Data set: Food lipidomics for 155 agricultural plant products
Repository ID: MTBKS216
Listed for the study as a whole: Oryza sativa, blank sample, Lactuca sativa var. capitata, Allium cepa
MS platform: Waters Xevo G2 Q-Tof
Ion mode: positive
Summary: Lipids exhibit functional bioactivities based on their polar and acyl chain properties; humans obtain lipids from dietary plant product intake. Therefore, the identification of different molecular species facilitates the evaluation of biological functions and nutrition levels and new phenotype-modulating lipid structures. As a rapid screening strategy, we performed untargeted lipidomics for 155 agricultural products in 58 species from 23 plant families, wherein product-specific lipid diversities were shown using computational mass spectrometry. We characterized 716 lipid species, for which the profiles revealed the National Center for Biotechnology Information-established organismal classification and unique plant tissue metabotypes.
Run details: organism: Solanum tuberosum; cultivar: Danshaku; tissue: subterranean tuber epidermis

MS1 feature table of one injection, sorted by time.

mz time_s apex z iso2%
690.525 495 2.7e2 - -
911.773 496 3.3e2 - -
427.377 496 4.0e2 - -
838.779 496 3.6e2 - -
911.798 496 2.7e2 - -
835.763 497 5.7e2 - -
850.785 497 3.2e2 - -
301.218 497 3.2e2 - -
688.486 497 2.8e2 - -
952.816 497 3.3e2 - -
902.824 497 3.1e2 - -
156.141 497 5.2e2 - -
139.123 497 4.5e2 - -
903.750 497 3.3e2 - -
835.751 498 7.0e2 - -
149.025 498 6.4e2 - -
171.150 498 5.8e2 - -
251.189 498 2.5e2 - -
824.772 498 5.2e2 - -
837.756 498 4.0e2 - -
301.223 498 3.6e2 - -
834.752 498 1.0e3 1 28
188.961 498 6.4e2 - -
912.808 498 6.4e2 - -
149.935 498 6.1e2 - -
129.105 498 3.3e2 - -
904.736 498 3.2e2 - -
784.577 498 2.9e2 - -
147.932 498 8.0e2 - -
190.958 498 7.7e2 - -
128.112 498 4.4e2 - -
877.729 498 4.2e2 - -
142.127 498 3.8e2 - -
874.748 498 3.3e2 - -
147.934 499 7.4e2 - -
810.760 499 4.7e2 - -
279.092 499 4.5e2 - -
838.776 499 4.0e2 - -
155.120 499 3.4e2 - -
219.174 499 2.6e2 - -
875.788 499 2.6e2 - -
128.109 499 6.1e2 - -
183.151 499 4.8e2 - -
782.564 499 3.0e2 - -
151.124 500 5.2e2 - -
798.752 500 3.8e2 - -
338.343 500 3.1e2 - -
864.796 500 2.8e2 - -
837.772 500 3.7e2 - -
1015.871 500 6.9e2 1 -
823.739 500 4.2e2 - -
912.793 501 9.4e2 - -
392.287 501 5.6e2 - -
860.760 502 6.7e2 - -
920.706 502 4.5e2 - -
1029.886 502 3.8e2 - -
129.101 502 3.6e2 - -
758.559 502 3.6e2 - -
1000.848 502 2.7e2 - -
987.858 502 2.6e2 - -
199.169 502 2.6e2 - -
955.811 502 7.1e2 - -
928.820 502 5.6e2 - -
913.785 502 4.0e2 - -
1003.795 502 3.5e2 - -
954.825 503 9.6e2 - -
942.855 503 7.1e2 - -
902.779 504 5.0e2 - -
820.722 504 2.5e2 - -
982.860 504 3.0e2 - -
851.778 504 2.8e2 - -
924.803 505 9.0e2 - -
1205.323 505 5.3e2 - -
860.776 505 9.9e2 - -
171.148 505 8.6e2 - -
850.762 505 5.5e2 - -
1206.348 505 2.9e2 - -
886.779 505 1.0e3 1 -
969.853 505 2.8e2 - -
1066.871 505 2.6e2 - -
993.806 505 2.5e2 - -
1206.309 506 5.6e2 - -
279.161 506 5.2e2 - -
824.760 506 3.8e2 - -
155.122 506 3.3e2 - -
861.783 506 2.9e2 - -
810.744 506 7.6e2 - -
860.766 506 7.3e2 1 -
925.800 506 6.4e2 - -
992.785 506 3.2e2 - -
888.802 506 3.2e2 - -
852.801 506 3.2e2 - -
188.959 506 9.0e2 - -
851.787 506 4.5e2 - -
301.224 506 2.8e2 - -
1203.335 507 6.8e2 - -
199.164 507 3.9e2 - -
903.761 507 3.3e2 - -
865.806 507 3.2e2 - -
149.932 507 9.0e2 - -
188.955 507 4.7e2 - -
1202.298 507 4.6e2 - -
927.778 507 4.5e2 - -
152.124 507 3.1e2 - -
427.378 507 5.9e2 - -
128.107 507 4.8e2 - -
888.781 507 2.8e2 - -
972.869 508 2.8e2 - -
165.138 508 2.5e2 - -
928.827 508 3.2e2 - -
863.781 508 7.2e2 - -
824.785 508 6.5e2 - -
838.795 508 3.0e2 1 -
836.763 509 3.7e2 - -
199.175 509 3.3e2 - -
924.814 509 7.1e2 - -
887.809 509 3.9e2 - -
279.153 509 3.2e2 - -
904.789 509 3.9e2 - -
125.110 509 3.5e2 - -
853.721 509 9.3e2 - -
852.796 509 5.0e2 - -
927.815 509 4.1e2 - -
156.113 509 4.0e2 - -
920.833 509 3.9e2 - -
151.122 509 3.9e2 - -
870.690 509 2.5e2 - -
171.151 510 5.2e2 - -
301.216 510 3.9e2 - -
922.793 510 3.0e2 - -
428.380 510 2.8e2 - -
712.482 510 2.6e2 - -
919.804 510 6.7e2 - -
964.839 510 4.4e2 - -
878.804 510 4.0e2 - -
979.882 510 3.0e2 - -
978.861 510 3.0e2 - -
953.820 510 2.8e2 - -
690.510 510 7.3e2 - -
862.789 510 5.1e2 - -
207.162 510 4.5e2 - -
279.166 510 2.6e2 - -
851.786 510 6.1e2 - -
918.813 510 5.2e2 - -
691.499 510 2.4e2 - -
851.763 511 5.5e2 - -
142.122 511 2.9e2 - -
912.810 511 5.5e2 - -
1142.375 511 4.2e2 - -
1143.359 511 4.0e2 - -
758.566 511 3.7e2 - -
917.845 511 3.3e2 - -
887.789 511 3.2e2 - -
1040.882 511 2.5e2 - -
690.618 511 2.4e2 - -
952.839 511 4.2e2 - -
823.750 511 3.1e2 - -
171.146 511 3.0e2 - -
964.869 511 6.2e2 - -
128.104 511 4.7e2 - -
902.800 511 2.9e2 - -
195.141 511 2.8e2 - -
712.501 511 2.5e2 - -
783.771 512 4.6e2 - -
952.857 512 3.7e2 - -
782.731 512 3.2e2 - -
965.831 512 7.0e2 1 -
149.024 512 6.5e2 - -
877.784 512 5.3e2 - -
968.828 512 5.1e2 - -
191.075 512 2.8e2 - -
904.825 512 2.5e2 - -
128.110 512 4.6e2 - -
926.787 513 7.3e2 - -
917.839 513 6.0e2 - -
251.126 513 4.0e2 - -
980.827 513 2.8e2 - -
948.801 513 2.7e2 - -
836.741 513 2.7e2 - -
837.769 513 8.0e2 - -
929.784 513 2.8e2 - -
824.758 513 7.3e2 - -
783.760 513 3.6e2 - -
129.103 513 3.4e2 - -
167.032 513 6.2e2 - -
877.805 513 4.7e2 - -
938.813 513 2.4e2 1 -
915.810 514 8.3e2 - -
822.752 514 6.7e2 - -
151.123 514 4.8e2 - -
686.644 514 4.1e2 1 -
838.775 514 5.2e2 - -
866.790 514 5.1e2 - -
427.384 514 3.8e2 - -
913.823 514 3.7e2 - -
199.168 514 2.9e2 - -
886.787 514 2.6e2 - -
900.811 514 5.0e2 - -
183.149 514 4.5e2 - -
913.793 514 3.1e2 - -
1004.873 514 2.4e2 - -
917.849 514 5.6e2 - -
450.350 514 4.1e2 - -
901.815 515 9.3e2 - -
812.760 515 4.9e2 - -
147.930 515 9.5e2 - -
691.518 515 7.6e2 - -
142.124 515 4.0e2 - -
131.105 515 3.6e2 - -
796.728 515 2.7e2 - -
139.121 515 5.9e2 - -
137.107 515 4.4e2 - -
954.834 515 2.8e2 - -
149.025 515 8.2e2 - -
219.173 515 3.7e2 - -
198.156 515 2.8e2 - -
710.670 515 2.8e2 - -
836.773 516 9.6e2 - -
183.154 516 3.2e2 - -
825.766 516 3.1e2 - -
151.126 516 4.2e2 - -
913.779 516 3.7e2 - -
823.750 516 3.0e2 - -
928.810 516 9.1e2 - -
301.216 516 4.9e2 - -
128.109 516 4.7e2 - -
914.798 516 2.5e2 - -
838.811 516 2.5e2 - -
912.801 516 9.3e2 - -
155.116 516 4.5e2 - -
169.133 517 9.7e2 - -
879.741 517 3.8e2 - -
905.762 517 3.2e2 - -
824.775 517 5.6e2 - -
943.844 517 6.9e2 - -
811.757 517 4.6e2 - -
338.342 517 3.1e2 - -
898.799 517 2.9e2 - -
879.782 517 3.0e2 - -
903.808 518 7.1e2 - -
1004.830 518 5.0e2 - -
878.818 518 3.1e2 - -
881.754 518 3.1e2 - -
938.806 518 2.9e2 - -
916.860 518 4.3e2 - -
877.791 518 4.2e2 - -
171.154 518 3.9e2 - -
369.350 518 3.7e2 - -
710.672 518 3.4e2 - -
970.871 518 3.0e2 - -
913.809 518 2.9e2 - -
395.353 518 2.9e2 - -
926.817 518 2.5e2 - -
916.818 518 8.6e2 - -
990.885 518 2.5e2 - -
664.598 519 5.2e2 - -
183.147 519 4.4e2 - -
929.845 519 4.3e2 - -
207.156 519 4.0e2 - -
939.817 519 3.8e2 - -
888.796 519 3.4e2 - -
301.226 519 3.1e2 - -
944.797 519 2.8e2 - -
1020.824 519 2.8e2 - -
179.072 519 2.5e2 - -
852.802 519 6.1e2 - -
139.124 519 5.3e2 - -
904.813 519 4.5e2 - -
678.610 519 4.0e2 - -
1016.890 519 6.3e2 - -
678.638 519 5.2e2 - -
1003.797 519 3.2e2 - -
864.789 519 2.6e2 - -
929.829 519 4.0e2 - -
970.847 519 3.9e2 - -
914.824 519 3.5e2 - -
922.733 519 2.4e2 - -
395.368 520 9.5e2 - -
905.767 520 7.5e2 - -
338.337 520 5.3e2 - -
1138.926 520 4.2e2 - -
810.725 520 3.1e2 - -
758.567 520 2.5e2 - -
733.674 521 4.6e2 - -
695.469 521 3.2e2 - -
167.035 522 4.0e2 - -
219.176 522 3.2e2 - -
878.789 522 3.0e2 - -
941.841 522 9.3e2 - -
862.783 522 8.7e2 - -
927.828 522 2.7e2 - -
139.124 522 5.2e2 - -
396.367 522 4.8e2 - -
865.805 522 3.0e2 - -
714.497 522 5.0e2 - -
1016.872 523 4.6e2 - -
944.841 523 3.7e2 - -
903.795 523 3.6e2 - -
793.493 523 3.4e2 - -
906.767 523 5.7e2 - -
780.543 523 2.4e2 - -
706.637 523 7.5e2 - -
838.798 523 3.4e2 - -
411.381 523 4.0e2 - -
217.194 523 3.3e2 - -
810.745 523 2.8e2 - -
745.657 524 7.9e2 - -
943.826 524 4.7e2 - -
690.508 524 4.6e2 - -
129.102 524 3.4e2 - -
837.793 524 3.3e2 - -
158.157 524 3.1e2 - -
301.217 524 2.9e2 - -
279.154 524 2.6e2 - -
392.278 524 6.0e2 - -
848.750 524 5.6e2 - -
709.593 524 4.2e2 - -
338.341 524 3.3e2 - -
114.092 524 3.5e2 - -
707.644 524 2.4e2 - -
199.172 525 3.0e2 - -
111.095 525 2.5e2 - -
850.778 525 6.4e2 - -
125.107 525 4.4e2 - -
301.210 525 4.1e2 - -
902.812 525 3.3e2 - -
129.104 525 2.9e2 - -
142.125 525 3.4e2 - -
165.137 525 3.1e2 - -
939.810 525 2.8e2 - -
810.758 526 4.4e2 - -
209.076 526 4.4e2 - -
732.641 526 3.5e2 - -
746.684 526 5.4e2 - -
838.779 526 3.4e2 - -
968.856 526 3.7e2 - -
864.793 526 3.6e2 - -
207.166 526 2.6e2 - -
169.137 526 8.2e2 - -
732.675 526 2.5e2 - -
889.789 527 3.2e2 - -
301.219 527 3.7e2 - -
715.500 527 2.9e2 - -
932.777 527 2.6e2 - -
207.150 527 4.6e2 - -
142.122 527 3.0e2 - -
167.036 527 4.2e2 - -
929.838 527 3.5e2 - -
155.121 527 3.4e2 - -
866.809 528 7.5e2 - -
158.154 528 3.3e2 - -
888.803 528 5.3e2 - -
878.824 528 5.0e2 - -
690.503 528 4.0e2 - -
836.773 528 2.5e2 - -
167.030 528 4.1e2 - -
1280.349 528 3.8e2 - -
938.817 528 2.7e2 - -
207.160 529 4.5e2 - -
1276.348 529 4.0e2 1 -
969.861 529 6.5e2 - -
982.880 529 3.7e2 - -
125.107 529 3.2e2 - -
838.781 529 3.0e2 - -
190.960 529 7.2e2 - -
183.153 529 4.2e2 - -
392.290 529 3.9e2 - -
855.742 529 3.2e2 - -
695.448 529 2.7e2 - -
183.148 530 5.3e2 - -
931.768 530 4.2e2 - -
1277.375 530 3.2e2 - -
190.953 530 4.9e2 - -
714.490 530 4.5e2 - -
716.512 530 4.4e2 - -
1043.900 530 3.6e2 - -
139.125 530 3.4e2 - -
1042.906 530 2.8e2 - -
930.845 530 2.7e2 - -
900.806 530 2.5e2 - -
825.791 531 4.8e2 - -
802.746 531 3.6e2 - -
888.789 531 3.3e2 - -
932.799 531 2.8e2 - -
876.819 531 9.0e2 - -
852.796 531 8.1e2 - -
338.341 531 4.1e2 - -
893.825 531 2.5e2 - -
171.151 531 4.9e2 - -
155.116 531 4.3e2 - -
1217.420 531 4.2e2 - -
149.018 531 3.6e2 - -
199.168 531 3.1e2 - -
970.848 531 2.7e2 - -
190.957 531 7.8e2 - -
188.958 531 7.6e2 - -
954.852 531 5.7e2 - -
409.375 531 5.7e2 - -
705.645 531 3.3e2 - -
217.107 531 2.7e2 - -
